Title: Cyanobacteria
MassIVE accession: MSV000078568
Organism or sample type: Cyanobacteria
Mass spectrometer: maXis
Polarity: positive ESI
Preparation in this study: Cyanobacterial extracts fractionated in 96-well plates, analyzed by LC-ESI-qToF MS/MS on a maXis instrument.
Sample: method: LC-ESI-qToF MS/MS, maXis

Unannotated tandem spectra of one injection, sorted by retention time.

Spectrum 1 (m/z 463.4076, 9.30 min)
121.030:58 165.126:54 210.149:54 215.268:51 219.219:56 242.247:63 242.279:46 282.213:100 336.331:68 356.762:49 393.205:82 401.257:52 422.685:56 424.971:54 428.708:61 445.367:94 461.163:49

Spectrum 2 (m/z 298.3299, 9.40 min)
102.087:5 113.059:8 122.864:5 137.127:7 184.022:7 184.889:5 198.219:7 245.051:5 256.263:100 257.155:5 257.270:17 258.273:4 265.185:6 279.042:6 284.185:6 285.172:5

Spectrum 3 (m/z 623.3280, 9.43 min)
226.961:37 270.238:37 334.217:35 337.324:34 473.237:35 485.244:37 486.252:33 503.099:42 517.238:36 545.257:67 546.256:48 555.426:41 564.263:46 571.460:35 573.248:52 574.261:51 605.275:100 606.290:41 620.910:33 621.375:47 621.425:43 621.709:36

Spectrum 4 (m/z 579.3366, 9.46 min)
200.101:17 240.765:22 256.900:17 332.920:22 405.000:17 407.232:17 449.232:25 460.221:33 461.232:50 521.623:17 523.296:23 524.297:23 525.320:18 531.453:18 533.263:19 534.301:22 551.256:23 559.870:17 561.288:100 562.289:47 563.289:21 576.384:37

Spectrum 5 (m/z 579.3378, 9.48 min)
230.125:8 300.203:8 342.136:9 379.183:8 446.199:11 460.227:17 461.230:19 462.239:11 463.222:8 464.221:10 473.231:14 477.270:8 478.251:10 509.202:10 533.254:8 534.256:12 552.282:14 557.889:9 561.281:100 562.289:26 563.298:17 564.280:8

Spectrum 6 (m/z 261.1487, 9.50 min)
129.986:55 131.001:57 132.007:51 189.995:84 198.144:60 205.211:49 208.143:87 219.210:83 235.893:73 254.104:57 257.098:83 258.281:47 259.078:55 259.113:49 259.282:100

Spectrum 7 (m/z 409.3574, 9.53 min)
95.082:36 142.078:35 148.038:46 175.182:38 189.085:43 203.073:36 221.128:35 239.144:36 239.766:35 268.178:51 277.068:41 289.052:37 342.257:37 364.321:40 383.294:44 395.328:40 402.270:51 406.216:47 406.712:37 407.181:62 407.311:100 407.382:44

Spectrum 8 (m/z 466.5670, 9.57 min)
162.979:23 200.774:24 214.255:24 240.271:27 242.282:100 264.919:23 265.960:27 377.195:26 394.181:27 402.797:22 427.037:23 433.239:36 446.195:30 448.198:26 463.273:29 463.307:34 463.445:20 463.777:59 464.309:26 464.337:74

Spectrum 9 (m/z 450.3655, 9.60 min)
121.064:78 198.080:81 312.990:62 361.346:73 381.295:52 382.299:54 382.826:51 391.204:73 392.197:100 394.205:78 447.187:70 448.274:63 448.383:60

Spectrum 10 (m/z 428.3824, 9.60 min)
105.069:51 111.042:41 135.137:18 137.132:23 145.100:18 149.105:24 151.153:22 159.114:43 182.126:19 188.107:26 191.179:21 199.120:24 205.201:27 219.181:24 223.152:19 226.951:100 261.253:22 295.198:23 298.235:19 426.215:19 426.349:26 426.498:19

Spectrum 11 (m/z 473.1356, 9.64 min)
98.060:8 116.051:16 118.048:9 128.140:9 163.147:9 172.116:42 174.116:8 178.022:12 224.118:9 265.966:11 269.953:9 286.069:9 288.034:8 334.828:9 373.205:9 396.213:8 426.407:9 428.355:13 441.766:8 451.222:12 471.104:100 471.251:13

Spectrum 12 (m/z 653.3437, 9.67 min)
173.084:23 407.227:48 423.250:67 451.217:26 465.230:24 466.230:30 492.218:30 503.245:26 504.250:55 521.288:30 522.288:26 549.285:100 550.301:27 566.287:55 567.296:32 575.263:38 593.265:52 609.242:22 609.299:25 620.409:53 635.279:49 636.294:25

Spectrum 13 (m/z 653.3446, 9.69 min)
158.963:60 226.957:29 422.244:40 423.251:29 465.229:47 489.247:29 503.245:70 504.255:37 512.221:29 518.079:29 522.289:30 533.285:30 538.287:34 549.292:100 549.382:33 565.276:32 566.287:48 567.296:57 593.282:58 609.309:29 636.287:33 651.470:46

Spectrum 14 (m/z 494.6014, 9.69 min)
155.155:42 220.930:41 226.949:100 228.236:32 242.965:30 243.278:44 252.875:32 270.316:37 302.999:31 320.255:35 423.191:31 451.345:39 453.372:38 454.351:32 455.123:37 463.276:48 467.298:43 489.793:34 491.163:33 492.339:43 492.553:59 492.798:41

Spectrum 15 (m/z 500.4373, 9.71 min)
142.940:31 158.967:43 201.126:22 208.105:24 226.953:100 227.955:26 299.039:24 319.067:23 362.929:41 365.297:26 390.204:20 397.173:21 430.920:21 439.302:22 463.782:21 464.279:24 466.254:28 482.409:21 497.254:37 497.463:22 497.814:21 498.444:24

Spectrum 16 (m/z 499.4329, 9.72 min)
109.105:31 158.965:48 165.097:29 175.113:23 184.892:38 195.083:39 226.952:100 227.956:33 232.983:24 240.144:32 294.940:38 297.276:23 320.859:25 359.215:26 362.922:38 364.932:27 388.842:26 475.376:27 476.014:26 495.565:27 496.577:45 496.819:26

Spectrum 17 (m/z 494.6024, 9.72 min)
121.068:49 133.086:46 135.010:38 158.975:42 172.122:44 220.933:81 226.952:100 242.287:48 265.136:31 270.312:36 274.144:36 356.952:49 376.120:32 427.031:31 437.244:31 455.123:34 456.827:39 477.410:56 492.147:37 492.182:31 492.547:59 492.827:35

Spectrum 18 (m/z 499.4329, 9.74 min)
64.923:11 116.965:11 127.115:13 158.965:21 162.885:10 184.888:13 223.159:11 226.250:11 226.952:100 227.187:10 294.932:16 319.225:14 362.926:20 375.116:10 382.303:12 416.361:10 434.891:10 439.292:12 443.305:11 496.568:29 497.323:17 497.584:16

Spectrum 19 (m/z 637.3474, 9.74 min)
99.125:11 158.961:17 226.953:31 362.928:26 407.236:12 421.249:14 430.911:14 458.239:13 471.211:15 477.230:18 499.209:18 503.247:22 504.258:13 532.259:13 559.271:100 560.270:50 561.275:15 578.293:11 587.265:40 619.291:52 634.451:18 635.503:17

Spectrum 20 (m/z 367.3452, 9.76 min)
105.067:73 111.045:62 184.887:85 185.126:77 231.088:68 239.084:72 301.210:78 317.135:58 335.968:100 341.137:85 364.300:70 365.136:63

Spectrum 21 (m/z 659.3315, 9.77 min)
118.967:56 163.095:65 252.880:54 253.878:55 299.127:55 323.120:54 390.215:74 406.176:54 451.250:60 455.037:56 486.191:63 523.208:54 532.309:56 537.221:64 541.212:53 542.856:64 587.268:59 609.248:80 628.258:100 629.984:59 641.269:99 643.268:53

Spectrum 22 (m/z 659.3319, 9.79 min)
235.214:45 285.174:42 306.897:47 367.334:42 389.013:41 463.168:37 499.201:74 519.328:43 521.371:38 537.221:43 538.216:47 555.248:40 559.369:38 583.267:42 599.272:78 600.268:55 601.274:45 603.284:39 627.260:100 628.263:44 641.279:52 657.364:84

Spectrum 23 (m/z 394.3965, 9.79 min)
111.043:69 121.064:69 135.116:53 148.978:64 150.029:73 181.121:100 191.145:51 219.065:71 251.207:74 259.008:56 288.263:57 307.273:61 308.272:56 320.300:76 362.181:51 371.299:71 371.790:56 373.789:66 374.289:67 374.792:81 375.294:57 391.273:53

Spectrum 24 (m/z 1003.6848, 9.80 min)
155.102:4 226.954:11 284.294:4 326.998:4 360.071:4 414.958:4 522.602:10 523.601:5 596.801:4 599.245:4 600.277:4 627.250:4 637.312:4 640.476:4 640.939:4 659.280:100 660.285:33 660.372:4 661.282:13 662.298:4 728.785:4 863.258:4

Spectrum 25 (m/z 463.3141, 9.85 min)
155.085:100 200.066:77 214.256:87 226.945:75 233.086:85 240.267:87 242.286:85 264.109:66 281.063:85 326.301:74 358.269:92 393.211:87 393.260:77 403.311:89 408.261:70 416.212:70 429.361:75 444.845:68 460.249:87 461.321:66 461.369:100

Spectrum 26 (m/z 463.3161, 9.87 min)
165.094:72 187.032:81 191.115:82 206.979:100 209.082:89 225.072:72 259.913:82 265.184:74 270.320:88 288.149:79 329.027:74 341.201:72 345.211:100 370.258:68 384.022:74 385.216:70 395.184:72 410.346:81 441.749:70 443.394:79 460.407:81 461.334:81

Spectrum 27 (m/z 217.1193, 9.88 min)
144.029:100 175.055:57 176.113:73 215.088:46 215.125:82

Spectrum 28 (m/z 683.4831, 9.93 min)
125.082:53 161.100:61 216.935:76 235.130:50 279.155:54 311.285:57 321.157:53 323.278:60 329.240:66 386.081:59 393.829:53 449.373:67 457.717:57 505.229:57 531.898:83 536.345:67 570.979:61 635.417:54 665.346:54 679.507:100 681.329:93 681.375:93

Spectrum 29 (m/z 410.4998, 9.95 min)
107.965:100 177.969:96 186.215:92 214.252:84 239.021:76 272.102:73 319.007:94 330.090:82 353.282:96 372.160:69 386.288:78 393.375:86 408.206:90 408.234:96

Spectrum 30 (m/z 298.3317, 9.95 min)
158.963:100 186.185:57 191.178:55 223.137:62 226.958:53 251.157:51 251.737:74 255.197:61 273.219:55 274.151:48 281.948:45

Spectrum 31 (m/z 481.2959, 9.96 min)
226.248:59 254.278:53 255.286:68 258.280:55 259.077:47 259.240:72 313.162:76 395.236:47 439.186:58 441.296:87 445.358:61 447.385:53 461.275:64 463.311:69 466.439:61 478.241:55 479.229:100 479.361:57

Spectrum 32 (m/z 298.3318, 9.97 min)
101.026:34 130.132:34 179.115:36 183.051:37 214.212:40 233.171:33 242.060:31 258.250:31 258.282:40 267.135:100 279.228:30 282.278:29 296.169:32 296.758:38

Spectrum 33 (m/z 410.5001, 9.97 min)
143.078:51 164.116:75 226.951:61 227.179:59 232.179:65 245.054:66 250.176:54 268.304:51 273.071:63 286.311:72 350.187:100 364.879:51 371.166:59 408.136:39

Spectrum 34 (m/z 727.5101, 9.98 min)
145.096:65 158.965:66 184.886:74 226.947:100 251.058:81 262.927:61 344.924:69 388.845:81 409.311:71 453.241:74 487.870:61 524.838:61 571.288:73 592.819:68 594.816:71 636.435:73 657.341:76 687.426:65 708.379:71 713.547:81 723.478:68 724.431:66

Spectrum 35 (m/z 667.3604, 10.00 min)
226.949:24 231.070:23 422.247:40 449.289:23 451.211:34 465.226:38 503.240:75 505.256:26 521.289:26 522.289:31 547.269:27 549.285:100 550.287:48 551.271:35 566.284:54 567.285:50 575.260:23 593.273:29 594.274:23 649.312:30 664.423:32 665.428:42

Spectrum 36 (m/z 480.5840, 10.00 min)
122.097:80 129.067:78 177.110:71 181.155:80 182.190:82 242.305:75 243.946:86 342.776:76 395.062:84 411.081:78 411.344:100 412.340:73 437.344:88 438.251:73 438.810:84 446.374:80 449.246:82 463.382:86 466.533:88 474.808:86 477.148:76 478.235:86

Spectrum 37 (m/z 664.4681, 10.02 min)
129.992:16 184.893:15 226.951:32 237.105:15 247.167:16 345.152:17 359.234:22 422.245:22 449.286:100 450.291:29 465.227:26 475.304:60 476.305:20 492.249:16 507.263:15 549.286:18 552.261:16 566.294:33 567.286:28 575.268:18 593.284:18 661.311:21

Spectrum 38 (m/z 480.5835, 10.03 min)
133.091:36 185.132:39 206.104:30 207.182:37 228.227:27 232.127:35 268.298:36 268.735:32 273.946:32 283.309:30 362.322:27 411.340:100 412.347:33 414.274:45 438.318:36 438.348:29 442.302:33 478.365:25 478.497:27 478.534:24 478.775:35

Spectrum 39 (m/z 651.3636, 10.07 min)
158.966:16 226.952:15 254.247:16 362.922:30 398.169:16 460.218:16 474.245:15 487.208:20 488.257:21 500.241:17 532.250:19 559.270:100 560.273:31 561.280:30 578.287:20 579.295:19 587.261:38 587.337:20 605.278:26 633.304:19 634.310:17 649.452:32

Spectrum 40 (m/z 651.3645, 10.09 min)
407.219:7 459.217:9 473.234:11 476.215:7 485.230:6 486.199:8 486.241:8 499.208:8 503.240:10 531.237:13 549.283:13 550.285:8 559.268:100 560.273:34 561.277:13 578.285:10 579.286:13 587.262:17 588.265:8 605.272:10 633.305:51 634.310:21

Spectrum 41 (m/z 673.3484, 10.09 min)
185.135:25 226.950:35 228.967:26 257.094:24 336.930:30 362.928:34 471.142:25 495.237:25 499.221:25 507.306:26 526.194:26 537.227:30 575.977:26 583.273:27 599.259:100 600.258:29 601.272:70 627.261:100 628.261:42 629.309:27 655.291:30 656.279:40

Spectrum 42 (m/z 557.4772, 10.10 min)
188.098:71 215.031:55 252.150:56 283.259:72 286.897:48 293.875:48 327.135:53 352.898:51 355.176:61 420.253:49 420.886:51 422.892:51 448.655:61 488.890:79 489.334:100 491.423:49 526.359:61 537.391:52 554.392:49 554.881:67 555.373:49 555.874:57

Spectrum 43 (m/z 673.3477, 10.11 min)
226.948:36 265.962:36 336.921:32 362.930:52 462.394:27 516.368:27 537.220:40 555.234:32 568.897:37 571.266:32 583.262:33 599.260:86 600.261:64 601.277:70 627.253:100 628.255:50 630.302:29 634.316:38 657.601:27 669.418:35 669.930:37 671.384:78

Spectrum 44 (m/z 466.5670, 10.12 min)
158.962:51 166.059:51 183.070:41 185.029:52 199.105:51 214.267:51 221.969:42 226.951:43 242.275:41 265.964:72 302.794:41 318.274:48 332.817:46 362.923:49 419.238:46 447.388:48 463.276:52 463.783:100 463.828:59 464.304:44 464.339:94 464.785:48

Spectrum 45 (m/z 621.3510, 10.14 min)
352.900:13 405.258:14 431.276:19 432.286:16 459.214:13 460.228:22 461.234:38 462.242:14 463.251:14 473.241:26 474.220:13 505.218:18 515.231:13 521.262:17 533.255:24 561.285:100 562.288:52 563.281:15 575.259:13 589.286:18 593.284:26 619.415:13

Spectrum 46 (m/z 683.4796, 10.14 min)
199.083:35 200.123:44 226.951:100 252.833:32 254.193:38 289.932:31 294.934:37 309.906:33 317.157:33 357.140:37 365.157:34 371.185:38 414.951:37 429.259:34 431.075:39 471.424:50 515.306:33 592.280:35 609.975:34 643.280:32 646.484:34 647.471:33

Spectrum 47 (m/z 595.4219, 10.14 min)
158.960:100 172.109:48 190.977:58 205.000:54 216.143:51 227.128:46 242.063:64 255.928:55 293.207:46 294.944:65 320.867:76 362.928:54 365.834:45 383.200:54 389.854:49 420.220:55 482.763:51 498.893:68 525.297:46 529.422:50 564.365:51 593.396:79

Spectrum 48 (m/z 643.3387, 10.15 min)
164.078:50 173.077:100 200.112:50 226.949:38 235.132:36 238.905:40 341.127:41 363.083:37 399.281:41 436.886:35 439.924:47 466.533:38 507.799:39 509.406:42 528.297:46 569.354:41 599.279:35 607.844:36 615.427:40 639.409:80 640.411:95 641.412:56

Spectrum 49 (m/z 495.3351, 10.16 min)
90.977:11 140.071:12 142.061:13 172.114:13 226.952:100 242.288:14 260.892:14 272.269:14 319.660:13 319.799:12 341.274:15 351.689:12 362.924:12 363.686:12 371.158:12 451.302:13 453.384:12 463.285:14 471.384:14 492.306:12 492.549:29 493.280:20

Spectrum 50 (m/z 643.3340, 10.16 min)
143.045:47 158.965:47 172.982:60 173.077:85 227.203:54 235.212:57 265.959:47 275.120:49 309.227:47 471.233:56 488.309:50 505.318:56 541.235:85 576.928:52 599.391:48 601.668:52 607.421:66 639.405:100 639.455:75 640.409:97 640.911:75 641.413:83

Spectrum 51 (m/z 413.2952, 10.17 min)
123.120:37 127.113:27 167.025:31 173.079:25 177.123:25 200.151:31 268.190:33 271.157:29 279.231:26 281.229:39 301.138:48 345.903:26 346.896:33 347.266:36 348.424:27 349.185:28 352.309:27 371.365:31 396.369:26 410.474:100 411.231:43 411.474:38

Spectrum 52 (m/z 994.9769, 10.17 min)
180.067:3 216.932:3 226.949:5 229.133:3 244.957:2 265.957:3 281.226:3 306.903:2 317.926:2 414.922:3 417.276:2 430.901:3 456.831:3 521.599:2 522.594:100 523.600:44 524.605:11 540.888:2 643.292:5 819.438:3 921.614:3 975.664:2

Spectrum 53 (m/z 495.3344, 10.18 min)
135.116:11 158.964:16 188.104:12 226.951:100 227.173:12 241.284:15 242.279:12 243.290:12 275.334:11 362.924:24 363.197:14 409.171:14 413.280:11 430.915:14 463.272:14 463.769:12 476.349:12 492.395:11 492.522:14 492.557:18 493.321:14 493.538:17

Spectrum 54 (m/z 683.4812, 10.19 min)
90.979:71 216.919:78 226.954:86 238.151:66 242.915:70 254.939:76 274.144:73 295.197:71 311.938:68 325.059:75 332.179:71 338.161:71 360.320:66 371.201:71 439.728:81 545.917:78 551.062:66 602.049:66 618.793:75 639.471:73 664.498:66 681.422:100

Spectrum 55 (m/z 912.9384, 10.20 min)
174.950:3 211.156:3 226.943:6 287.123:3 362.926:4 372.179:3 413.259:3 442.909:4 511.271:3 522.440:4 522.595:100 523.599:38 524.599:13 525.603:3 565.126:3 571.840:3 643.281:6 692.946:3 699.378:3 897.514:3 909.637:3 910.613:4

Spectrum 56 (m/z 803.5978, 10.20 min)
169.112:4 226.949:16 251.181:4 301.139:14 302.149:6 303.179:4 312.307:4 362.927:4 381.327:5 393.043:4 413.265:100 414.267:21 415.265:4 430.912:7 535.327:4 560.891:4 566.880:6 585.982:4 597.804:4 799.495:4 800.485:4 801.562:5

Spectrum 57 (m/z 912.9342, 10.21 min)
115.965:7 135.086:7 175.947:8 197.995:7 226.948:20 329.256:7 348.878:7 413.882:6 430.919:7 481.580:7 485.163:7 508.594:7 520.566:7 522.598:100 523.402:6 523.599:71 524.595:12 525.409:8 525.598:10 572.836:6 702.872:9 883.893:9

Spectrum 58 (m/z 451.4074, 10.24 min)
157.104:100 197.115:56 199.148:63 209.135:62 230.177:63 236.924:70 239.233:78 240.176:70 242.287:94 256.135:63 315.201:56 331.176:56 409.349:60 412.337:63 413.263:52 413.342:68 416.916:87 420.271:63 436.418:71 449.247:68

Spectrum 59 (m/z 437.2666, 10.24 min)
142.059:17 184.889:22 195.072:15 212.051:19 226.955:18 252.875:18 308.997:18 315.159:18 320.872:30 322.871:15 360.318:19 388.870:17 410.428:19 434.339:100 435.212:18 435.339:78

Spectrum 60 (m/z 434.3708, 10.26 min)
90.975:23 159.116:21 162.994:24 182.890:28 184.884:23 193.090:29 226.948:100 228.955:24 270.270:24 271.167:25 303.103:22 318.879:23 360.325:71 367.126:25 387.341:27 390.818:28 402.253:29 415.258:25 431.108:22 431.241:25 432.274:48 432.754:26

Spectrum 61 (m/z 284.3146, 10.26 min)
107.961:56 146.963:85 214.772:67 219.060:73 219.988:59 233.902:59 237.074:71 241.062:56 243.046:61 266.289:83 281.193:100

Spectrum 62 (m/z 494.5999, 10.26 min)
157.087:36 158.968:37 226.859:42 226.950:67 227.054:44 255.295:45 271.315:38 288.924:58 290.795:37 318.793:39 358.797:33 362.921:36 409.147:38 417.781:37 429.161:39 437.232:100 447.806:35 491.255:50 491.306:38 491.403:70 492.254:52 492.551:83

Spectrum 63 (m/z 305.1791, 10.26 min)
216.906:76 230.902:84 238.898:100 301.335:84 303.115:76 303.147:61
